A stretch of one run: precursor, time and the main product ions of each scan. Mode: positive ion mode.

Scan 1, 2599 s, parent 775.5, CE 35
223.2 -- 4; 260.4 -- 4; 305.9 -- 5; 335.3 -- 9; 367.4 -- 4; 369.4 -- 5
375.6 -- 4; 387.2 -- 10; 405.3 -- 15; 443.4 -- 4; 459.3 -- 6; 461.7 -- 4
463.4 -- 4; 479.3 -- 12; 497.4 -- 6; 519.4 -- 4; 544.6 -- 4; 583.5 -- 4
595.5 -- 4; 611.6 -- 9; 613.6 -- 78; 614.5 -- 4; 624.7 -- 4; 647.6 -- 6
677.4 -- 6; 679.5 -- 9; 685.8 -- 4; 697.5 -- 16; 709.2 -- 5; 721.5 -- 23
739.6 -- 51; 740.7 -- 8; 743.4 -- 4; 752.2 -- 4; 757.4 -- 100; 758.4 -- 13

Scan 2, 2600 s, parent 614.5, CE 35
243.3 -- 4; 259.3 -- 5; 261.3 -- 4; 333.3 -- 8; 334.9 -- 4; 335.5 -- 8
336.3 -- 4; 337.4 -- 9; 355.5 -- 5; 379.5 -- 4; 397.3 -- 5; 415.4 -- 5
419.5 -- 5; 423.4 -- 4; 433.5 -- 4; 447.5 -- 5; 475.4 -- 6; 489.6 -- 10
491.6 -- 4; 503.4 -- 23; 504.5 -- 5; 505.6 -- 5; 517.5 -- 5; 521.4 -- 37
522.5 -- 16; 523.6 -- 4; 529.4 -- 7; 539.5 -- 24; 540.6 -- 9; 543.5 -- 5
557.4 -- 9; 571.6 -- 4; 577.6 -- 7; 595.5 -- 100; 596.5 -- 41; 597.5 -- 7

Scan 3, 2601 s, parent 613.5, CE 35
241.2 -- 5; 259.3 -- 7; 311.4 -- 5; 317.4 -- 4; 323.4 -- 4; 333.3 -- 8
335.3 -- 13; 337.4 -- 7; 355.4 -- 5; 369.5 -- 4; 373.3 -- 4; 381.3 -- 4
397.5 -- 4; 401.4 -- 4; 415.6 -- 4; 451.6 -- 4; 461.3 -- 4; 475.3 -- 4
487.5 -- 7; 489.3 -- 13; 502.8 -- 7; 503.5 -- 16; 504.5 -- 5; 517.5 -- 10
521.4 -- 35; 522.5 -- 14; 525.4 -- 5; 529.5 -- 9; 539.4 -- 26; 540.6 -- 6
543.5 -- 7; 557.4 -- 12; 559.6 -- 5; 577.6 -- 7; 595.5 -- 100; 596.6 -- 19

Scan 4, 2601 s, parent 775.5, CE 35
313.4 -- 6; 323.6 -- 6; 335.4 -- 15; 350.9 -- 5; 355.2 -- 5; 395.6 -- 6
399.2 -- 11; 405.3 -- 17; 479.2 -- 16; 497.4 -- 10; 505.4 -- 6; 511.9 -- 5
535.4 -- 5; 541.5 -- 5; 543.9 -- 6; 563.6 -- 5; 573.4 -- 8; 612.7 -- 11
613.6 -- 100; 614.5 -- 23; 626.5 -- 14; 630.4 -- 5; 638.6 -- 7; 647.4 -- 6
651.8 -- 5; 663.4 -- 6; 665.7 -- 4; 679.5 -- 7; 697.4 -- 14; 698.6 -- 8
703.7 -- 24; 721.5 -- 42; 722.6 -- 16; 739.4 -- 76; 740.5 -- 14; 757.4 -- 97

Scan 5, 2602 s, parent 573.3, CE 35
169.1 -- 1; 171.3 -- 2; 173.1 -- 1; 187.5 -- 1; 204.2 -- 2; 211.3 -- 2
239.3 -- 1; 261.3 -- 4; 313.5 -- 13; 316.9 -- 3; 317.6 -- 7; 323.5 -- 1
335.3 -- 1; 350.5 -- 2; 361.4 -- 2; 377.3 -- 1; 431.3 -- 2; 458.6 -- 1
464.8 -- 2; 493.1 -- 2; 498.6 -- 1; 528.6 -- 3; 537.4 -- 13; 538.7 -- 3
540.6 -- 7; 542.7 -- 6; 553.7 -- 1; 555.2 -- 100; 562.4 -- 2

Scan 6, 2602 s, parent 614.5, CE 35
213.3 -- 4; 241.2 -- 7; 261.3 -- 4; 315.5 -- 5; 317.3 -- 4; 333.4 -- 8
335.4 -- 15; 337.4 -- 14; 341.2 -- 6; 355.4 -- 4; 383.4 -- 5; 397.4 -- 5
431.6 -- 4; 433.5 -- 4; 475.5 -- 5; 489.5 -- 13; 490.3 -- 4; 491.5 -- 6
503.4 -- 29; 504.7 -- 7; 505.6 -- 4; 515.4 -- 6; 517.5 -- 7; 521.5 -- 45
522.5 -- 13; 529.5 -- 5; 531.2 -- 9; 539.4 -- 28; 540.6 -- 14; 543.5 -- 11
557.5 -- 7; 571.4 -- 4; 577.6 -- 9; 595.5 -- 100; 596.5 -- 36; 597.7 -- 7

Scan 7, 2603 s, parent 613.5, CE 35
241.4 -- 5; 259.2 -- 6; 261.2 -- 8; 295.4 -- 6; 299.4 -- 7; 333.3 -- 6
335.3 -- 11; 337.4 -- 7; 339.4 -- 4; 341.4 -- 5; 373.5 -- 4; 381.4 -- 4
383.5 -- 5; 409.4 -- 5; 461.3 -- 5; 463.6 -- 5; 475.4 -- 6; 485.6 -- 5
489.5 -- 14; 490.7 -- 5; 501.4 -- 5; 503.4 -- 18; 504.5 -- 6; 515.4 -- 5
517.5 -- 10; 521.5 -- 49; 522.6 -- 11; 525.5 -- 5; 529.8 -- 8; 531.6 -- 6
539.4 -- 18; 540.5 -- 9; 543.4 -- 9; 557.5 -- 7; 595.5 -- 100; 596.6 -- 28

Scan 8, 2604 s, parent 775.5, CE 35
295.5 -- 3; 297.2 -- 6; 303.6 -- 6; 332.5 -- 3; 335.2 -- 12; 376.3 -- 6
385.5 -- 5; 387.5 -- 6; 397.3 -- 4; 405.4 -- 20; 419.5 -- 6; 443.5 -- 5
461.2 -- 6; 479.4 -- 7; 521.8 -- 3; 533.7 -- 4; 543.5 -- 3; 575.5 -- 4
605.3 -- 4; 613.4 -- 65; 614.7 -- 8; 623.9 -- 5; 626.5 -- 4; 635.5 -- 5
655.3 -- 14; 659.0 -- 5; 659.6 -- 3; 679.8 -- 15; 685.8 -- 4; 697.5 -- 13
703.7 -- 9; 721.5 -- 31; 739.5 -- 64; 740.5 -- 6; 757.4 -- 100; 758.5 -- 13

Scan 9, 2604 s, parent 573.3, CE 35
177.1 -- 1; 187.4 -- 1; 195.1 -- 1; 211.4 -- 1; 228.8 -- 1; 239.2 -- 2
243.3 -- 2; 261.1 -- 2; 269.2 -- 1; 283.2 -- 1; 298.9 -- 1; 313.5 -- 9
317.2 -- 3; 363.3 -- 2; 369.6 -- 1; 431.2 -- 2; 437.5 -- 1; 458.2 -- 1
469.0 -- 2; 482.0 -- 2; 492.9 -- 2; 495.3 -- 2; 505.4 -- 1; 507.0 -- 2
519.6 -- 3; 523.2 -- 2; 537.3 -- 18; 542.3 -- 15; 543.3 -- 5; 544.3 -- 4
553.4 -- 2; 555.2 -- 100; 562.5 -- 4; 563.2 -- 5

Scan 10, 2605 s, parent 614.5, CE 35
241.3 -- 4; 269.1 -- 4; 297.4 -- 4; 313.3 -- 4; 331.5 -- 4; 333.2 -- 7
335.5 -- 11; 337.4 -- 14; 341.5 -- 4; 351.3 -- 4; 355.4 -- 7; 383.4 -- 4
397.5 -- 4; 433.4 -- 4; 457.5 -- 4; 475.4 -- 7; 487.4 -- 4; 489.5 -- 13
503.4 -- 21; 504.4 -- 8; 515.5 -- 4; 517.4 -- 7; 521.5 -- 32; 522.5 -- 13
529.5 -- 7; 531.5 -- 4; 539.5 -- 23; 540.6 -- 8; 543.4 -- 8; 557.7 -- 7
558.6 -- 4; 559.5 -- 5; 577.6 -- 8; 595.5 -- 100; 596.5 -- 38; 597.5 -- 5

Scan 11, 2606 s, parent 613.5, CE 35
185.2 -- 4; 201.4 -- 3; 241.2 -- 5; 287.3 -- 3; 295.4 -- 4; 309.3 -- 6
323.4 -- 4; 333.3 -- 8; 335.3 -- 11; 337.4 -- 13; 355.5 -- 4; 369.5 -- 4
383.2 -- 4; 387.5 -- 4; 397.3 -- 3; 415.2 -- 4; 450.4 -- 4; 451.5 -- 4
461.4 -- 4; 475.5 -- 3; 489.3 -- 13; 501.5 -- 4; 503.5 -- 21; 504.5 -- 6
517.5 -- 5; 521.5 -- 36; 522.6 -- 12; 529.5 -- 7; 539.5 -- 23; 540.5 -- 5
543.5 -- 7; 557.6 -- 6; 559.5 -- 4; 577.5 -- 4; 595.5 -- 100; 596.5 -- 33

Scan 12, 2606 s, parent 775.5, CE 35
269.0 -- 4; 281.1 -- 4; 295.6 -- 5; 376.1 -- 8; 385.4 -- 6; 405.2 -- 17
443.4 -- 9; 479.2 -- 32; 495.2 -- 4; 497.1 -- 5; 503.1 -- 5; 505.4 -- 4
521.8 -- 11; 531.4 -- 4; 567.2 -- 5; 572.9 -- 5; 587.5 -- 4; 595.5 -- 6
611.4 -- 7; 613.5 -- 100; 614.6 -- 8; 633.2 -- 8; 637.5 -- 9; 655.3 -- 13
656.5 -- 4; 660.5 -- 8; 669.3 -- 6; 679.4 -- 8; 697.3 -- 17; 703.3 -- 7
721.4 -- 27; 722.6 -- 8; 739.4 -- 49; 740.5 -- 8; 757.5 -- 96; 758.4 -- 15

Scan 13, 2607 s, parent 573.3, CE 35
175.3 -- 5; 185.3 -- 3; 198.1 -- 2; 221.2 -- 2; 241.3 -- 2; 243.1 -- 1
247.2 -- 2; 261.3 -- 6; 277.3 -- 2; 295.6 -- 3; 313.5 -- 16; 317.5 -- 2
331.4 -- 5; 363.2 -- 3; 365.0 -- 2; 383.3 -- 2; 423.3 -- 1; 450.5 -- 1
457.7 -- 1; 461.4 -- 4; 462.9 -- 2; 479.5 -- 1; 489.0 -- 2; 491.4 -- 1
499.9 -- 1; 505.4 -- 1; 506.4 -- 5; 521.5 -- 1; 523.2 -- 5; 537.2 -- 28
542.3 -- 16; 543.1 -- 4; 554.5 -- 12; 555.2 -- 100

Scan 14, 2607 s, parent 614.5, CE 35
241.2 -- 6; 281.3 -- 4; 283.3 -- 5; 317.4 -- 5; 323.3 -- 5; 333.2 -- 9
335.4 -- 15; 337.4 -- 14; 341.5 -- 5; 351.5 -- 5; 369.5 -- 4; 383.2 -- 8
391.4 -- 7; 409.3 -- 6; 447.3 -- 5; 451.6 -- 5; 475.5 -- 10; 487.5 -- 6
489.4 -- 11; 503.5 -- 20; 504.4 -- 7; 515.5 -- 5; 517.4 -- 8; 521.4 -- 48
522.6 -- 10; 529.6 -- 9; 531.3 -- 7; 532.4 -- 4; 539.4 -- 32; 540.5 -- 9
543.4 -- 13; 557.5 -- 10; 577.6 -- 7; 595.5 -- 100; 596.6 -- 35; 597.7 -- 8

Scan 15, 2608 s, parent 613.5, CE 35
241.3 -- 6; 243.2 -- 5; 259.3 -- 4; 263.3 -- 5; 297.5 -- 5; 301.2 -- 5
317.3 -- 5; 333.3 -- 10; 335.3 -- 11; 337.4 -- 14; 349.5 -- 4; 369.3 -- 4
383.4 -- 7; 449.5 -- 6; 457.5 -- 5; 463.4 -- 7; 475.5 -- 8; 488.9 -- 4
489.6 -- 12; 491.5 -- 4; 503.4 -- 20; 504.5 -- 6; 517.4 -- 9; 521.5 -- 41
522.6 -- 13; 529.4 -- 6; 531.4 -- 4; 539.5 -- 25; 540.5 -- 8; 543.5 -- 10
557.5 -- 10; 559.6 -- 4; 571.4 -- 5; 577.6 -- 5; 595.4 -- 100; 596.5 -- 35

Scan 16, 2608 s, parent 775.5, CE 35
241.4 -- 6; 281.4 -- 4; 313.4 -- 4; 335.4 -- 14; 371.0 -- 4; 387.4 -- 5
405.1 -- 5; 423.3 -- 7; 443.4 -- 4; 449.4 -- 4; 461.3 -- 8; 479.3 -- 14
489.6 -- 7; 497.4 -- 12; 503.6 -- 4; 519.1 -- 5; 521.6 -- 4; 538.7 -- 5
545.8 -- 6; 595.4 -- 9; 611.6 -- 6; 613.6 -- 100; 641.2 -- 7; 655.5 -- 13
663.7 -- 5; 679.7 -- 15; 683.5 -- 7; 697.4 -- 12; 703.6 -- 14; 704.4 -- 4
721.5 -- 45; 738.9 -- 9; 739.5 -- 58; 740.5 -- 7; 757.4 -- 76; 758.5 -- 15

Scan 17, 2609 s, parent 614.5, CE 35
227.3 -- 6; 259.3 -- 5; 261.4 -- 5; 317.3 -- 7; 333.4 -- 9; 335.4 -- 10
337.3 -- 19; 347.4 -- 4; 355.4 -- 4; 373.4 -- 4; 383.5 -- 5; 397.3 -- 5
415.4 -- 4; 421.4 -- 5; 429.4 -- 5; 435.3 -- 4; 475.5 -- 7; 489.4 -- 11
503.3 -- 24; 504.5 -- 9; 511.3 -- 4; 515.4 -- 6; 517.4 -- 8; 521.5 -- 37
522.6 -- 17; 529.5 -- 8; 539.5 -- 23; 540.5 -- 15; 543.6 -- 10; 555.6 -- 4
557.4 -- 10; 577.5 -- 8; 585.5 -- 4; 595.5 -- 100; 596.5 -- 41; 597.5 -- 6

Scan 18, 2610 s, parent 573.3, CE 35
161.4 -- 2; 175.3 -- 3; 187.1 -- 2; 217.3 -- 2; 235.4 -- 2; 239.2 -- 3
243.3 -- 2; 249.3 -- 2; 261.2 -- 3; 263.3 -- 4; 300.8 -- 3; 303.6 -- 4
305.6 -- 4; 313.4 -- 10; 317.8 -- 3; 333.6 -- 3; 347.5 -- 3; 387.4 -- 3
395.5 -- 6; 428.4 -- 5; 435.9 -- 3; 470.4 -- 3; 471.4 -- 6; 475.1 -- 2
481.5 -- 5; 508.5 -- 3; 515.5 -- 4; 519.5 -- 3; 537.3 -- 32; 542.4 -- 35
543.3 -- 10; 544.1 -- 4; 553.6 -- 3; 555.2 -- 100; 556.0 -- 2; 562.8 -- 6

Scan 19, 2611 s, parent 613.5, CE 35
259.3 -- 5; 261.3 -- 4; 317.3 -- 6; 333.3 -- 5; 335.3 -- 13; 337.3 -- 13
341.4 -- 4; 351.4 -- 5; 397.4 -- 4; 415.4 -- 5; 423.5 -- 4; 447.5 -- 4
451.4 -- 6; 461.5 -- 4; 471.6 -- 4; 475.4 -- 5; 477.4 -- 4; 487.4 -- 5
489.5 -- 6; 503.4 -- 21; 504.4 -- 4; 511.5 -- 4; 517.7 -- 5; 521.4 -- 37
522.5 -- 14; 529.5 -- 9; 531.7 -- 4; 539.5 -- 19; 540.5 -- 9; 543.5 -- 7
555.6 -- 4; 557.6 -- 9; 559.5 -- 4; 577.6 -- 7; 595.5 -- 100; 596.6 -- 28

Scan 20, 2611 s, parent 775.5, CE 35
315.6 -- 4; 335.3 -- 6; 345.4 -- 4; 355.0 -- 4; 385.4 -- 4; 405.0 -- 8
416.6 -- 5; 423.0 -- 5; 461.4 -- 4; 477.4 -- 5; 479.1 -- 18; 503.1 -- 6
523.3 -- 4; 551.8 -- 4; 559.7 -- 4; 583.6 -- 3; 595.5 -- 13; 611.5 -- 11
613.6 -- 65; 614.6 -- 14; 638.6 -- 4; 645.1 -- 4; 649.7 -- 7; 655.8 -- 14
663.2 -- 4; 664.9 -- 5; 679.4 -- 6; 684.7 -- 8; 697.3 -- 20; 703.7 -- 5
721.5 -- 21; 722.6 -- 6; 739.4 -- 48; 740.7 -- 3; 757.4 -- 100; 758.6 -- 4

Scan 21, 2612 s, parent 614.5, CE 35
213.3 -- 5; 241.2 -- 5; 261.4 -- 5; 285.2 -- 4; 315.5 -- 4; 317.2 -- 5
333.4 -- 7; 335.4 -- 12; 337.4 -- 13; 355.4 -- 4; 381.2 -- 4; 383.2 -- 4
451.5 -- 4; 477.5 -- 4; 489.4 -- 9; 490.4 -- 4; 491.6 -- 4; 501.3 -- 4
503.4 -- 22; 504.4 -- 8; 505.5 -- 4; 517.5 -- 6; 521.5 -- 39; 522.5 -- 14
529.5 -- 6; 531.6 -- 7; 539.5 -- 19; 540.5 -- 10; 543.5 -- 10; 557.6 -- 9
558.6 -- 4; 559.5 -- 4; 577.6 -- 6; 595.5 -- 100; 596.5 -- 31; 597.5 -- 5

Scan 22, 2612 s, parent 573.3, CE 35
170.1 -- 3; 176.1 -- 3; 182.3 -- 6; 187.6 -- 12; 195.1 -- 3; 216.2 -- 3
219.2 -- 4; 225.2 -- 3; 235.2 -- 5; 239.0 -- 6; 243.3 -- 10; 261.0 -- 9
267.3 -- 3; 313.4 -- 15; 317.4 -- 13; 360.1 -- 3; 371.4 -- 4; 391.0 -- 4
393.9 -- 6; 401.4 -- 3; 484.0 -- 7; 489.4 -- 3; 492.9 -- 4; 497.3 -- 3
507.0 -- 4; 508.0 -- 5; 509.4 -- 5; 522.9 -- 7; 537.0 -- 26; 537.7 -- 4
542.2 -- 17; 543.0 -- 14; 554.6 -- 17; 555.2 -- 100; 556.8 -- 4; 562.8 -- 18

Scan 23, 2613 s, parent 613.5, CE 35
241.3 -- 5; 259.3 -- 5; 261.2 -- 5; 313.4 -- 5; 327.2 -- 5; 333.2 -- 7
335.4 -- 10; 337.3 -- 12; 341.4 -- 4; 351.5 -- 4; 355.2 -- 5; 365.4 -- 5
369.5 -- 4; 383.5 -- 4; 385.3 -- 4; 395.3 -- 5; 449.5 -- 4; 461.5 -- 4
475.4 -- 7; 489.5 -- 9; 491.5 -- 5; 501.5 -- 4; 503.4 -- 20; 504.5 -- 6
517.5 -- 6; 521.5 -- 43; 522.5 -- 14; 529.6 -- 7; 539.5 -- 18; 540.5 -- 6
543.5 -- 8; 557.6 -- 9; 559.6 -- 5; 577.5 -- 6; 595.5 -- 100; 596.5 -- 30

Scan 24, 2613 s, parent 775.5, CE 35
305.3 -- 5; 319.2 -- 7; 333.3 -- 6; 335.1 -- 8; 353.4 -- 11; 369.4 -- 6
378.6 -- 5; 405.4 -- 12; 423.0 -- 5; 443.5 -- 5; 475.5 -- 5; 479.4 -- 5
497.3 -- 6; 518.8 -- 5; 529.7 -- 6; 571.6 -- 5; 573.5 -- 5; 593.3 -- 5
595.6 -- 24; 603.9 -- 5; 611.3 -- 5; 613.6 -- 93; 614.6 -- 16; 662.4 -- 12
664.3 -- 5; 679.5 -- 20; 697.6 -- 24; 703.6 -- 13; 708.9 -- 5; 721.5 -- 54
722.7 -- 6; 738.9 -- 6; 739.6 -- 52; 740.4 -- 7; 757.5 -- 100; 758.6 -- 8

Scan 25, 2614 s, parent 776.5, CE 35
281.2 -- 10; 335.3 -- 6; 371.0 -- 3; 405.2 -- 6; 461.3 -- 9; 462.6 -- 3
479.2 -- 8; 497.4 -- 6; 595.5 -- 4; 611.5 -- 4; 613.5 -- 61; 614.5 -- 18
615.8 -- 12; 627.0 -- 4; 629.8 -- 3; 637.7 -- 4; 648.0 -- 5; 651.6 -- 5
655.7 -- 7; 665.0 -- 7; 679.4 -- 7; 680.6 -- 4; 694.9 -- 3; 697.3 -- 10
698.5 -- 7; 703.1 -- 4; 703.7 -- 8; 704.8 -- 7; 721.5 -- 26; 722.4 -- 12
739.5 -- 44; 740.5 -- 29; 741.5 -- 4; 757.4 -- 100; 758.5 -- 31; 759.5 -- 4

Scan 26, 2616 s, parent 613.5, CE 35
241.2 -- 10; 255.3 -- 5; 259.2 -- 5; 261.3 -- 7; 269.4 -- 5; 333.3 -- 10
335.2 -- 12; 337.4 -- 11; 351.4 -- 5; 369.4 -- 5; 395.4 -- 6; 397.7 -- 5
419.6 -- 5; 437.5 -- 6; 449.3 -- 5; 451.3 -- 5; 461.4 -- 6; 475.5 -- 8
489.4 -- 18; 491.4 -- 9; 501.5 -- 6; 503.5 -- 28; 504.5 -- 7; 505.5 -- 5
515.4 -- 5; 517.5 -- 7; 521.5 -- 54; 522.5 -- 14; 529.4 -- 9; 539.4 -- 29
540.5 -- 11; 543.5 -- 11; 557.5 -- 7; 577.6 -- 8; 595.5 -- 100; 596.6 -- 36

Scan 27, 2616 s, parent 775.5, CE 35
313.3 -- 5; 323.0 -- 5; 327.2 -- 10; 335.4 -- 31; 351.4 -- 9; 369.5 -- 8
371.0 -- 9; 380.5 -- 5; 387.3 -- 8; 405.3 -- 12; 443.3 -- 9; 447.5 -- 5
461.4 -- 15; 471.3 -- 5; 479.4 -- 17; 503.2 -- 11; 575.1 -- 5; 589.6 -- 5
595.6 -- 14; 611.5 -- 10; 613.6 -- 95; 614.4 -- 7; 625.7 -- 6; 635.6 -- 6
637.6 -- 6; 655.4 -- 16; 679.4 -- 19; 684.2 -- 6; 697.4 -- 25; 698.3 -- 12
721.6 -- 46; 739.4 -- 57; 740.5 -- 11; 756.9 -- 17; 757.5 -- 100; 758.6 -- 10

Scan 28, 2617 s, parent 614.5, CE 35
241.1 -- 8; 261.4 -- 4; 315.2 -- 4; 323.5 -- 5; 333.4 -- 7; 335.3 -- 13
337.5 -- 14; 338.3 -- 5; 341.4 -- 6; 383.5 -- 5; 397.5 -- 4; 405.4 -- 4
423.5 -- 5; 425.3 -- 4; 449.6 -- 4; 475.5 -- 5; 477.4 -- 5; 489.4 -- 8
490.5 -- 6; 503.5 -- 17; 504.4 -- 7; 505.5 -- 5; 515.5 -- 4; 517.5 -- 9
521.5 -- 39; 522.5 -- 14; 529.5 -- 5; 531.5 -- 6; 539.5 -- 27; 540.6 -- 11
543.4 -- 9; 557.5 -- 6; 577.5 -- 10; 595.5 -- 100; 596.5 -- 41; 597.5 -- 6

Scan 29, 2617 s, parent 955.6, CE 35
317.3 -- 1; 333.4 -- 3; 335.4 -- 6; 336.3 -- 2; 337.3 -- 3; 338.4 -- 1
475.5 -- 2; 489.6 -- 1; 497.4 -- 2; 503.3 -- 3; 521.4 -- 4; 522.6 -- 1
529.5 -- 2; 531.6 -- 1; 539.5 -- 2; 543.6 -- 2; 595.5 -- 18; 596.6 -- 6
613.5 -- 100; 614.6 -- 29; 757.4 -- 7; 758.4 -- 2

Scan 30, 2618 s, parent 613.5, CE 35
213.3 -- 6; 259.4 -- 6; 297.4 -- 5; 299.2 -- 5; 301.5 -- 5; 313.6 -- 6
327.5 -- 5; 333.5 -- 7; 335.5 -- 12; 336.3 -- 5; 337.5 -- 8; 343.4 -- 4
369.4 -- 6; 379.6 -- 4; 397.5 -- 5; 451.5 -- 8; 461.5 -- 5; 475.6 -- 6
489.6 -- 4; 491.6 -- 4; 503.3 -- 16; 505.5 -- 5; 517.5 -- 6; 521.5 -- 35
522.7 -- 14; 529.6 -- 7; 531.6 -- 5; 539.6 -- 26; 540.5 -- 10; 543.5 -- 7
555.5 -- 5; 557.5 -- 8; 558.6 -- 4; 577.7 -- 8; 595.5 -- 100; 596.4 -- 35

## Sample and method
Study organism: Solanum melongena
Acquired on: LTQ-FT (Thermo Fisher Scientific)
Sample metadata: organism: Solanum melongena; tissue: peel of fruit; cultivar: Senryounigou
Title: Comparison of metabolites among eggplant fruit tissues
Accession: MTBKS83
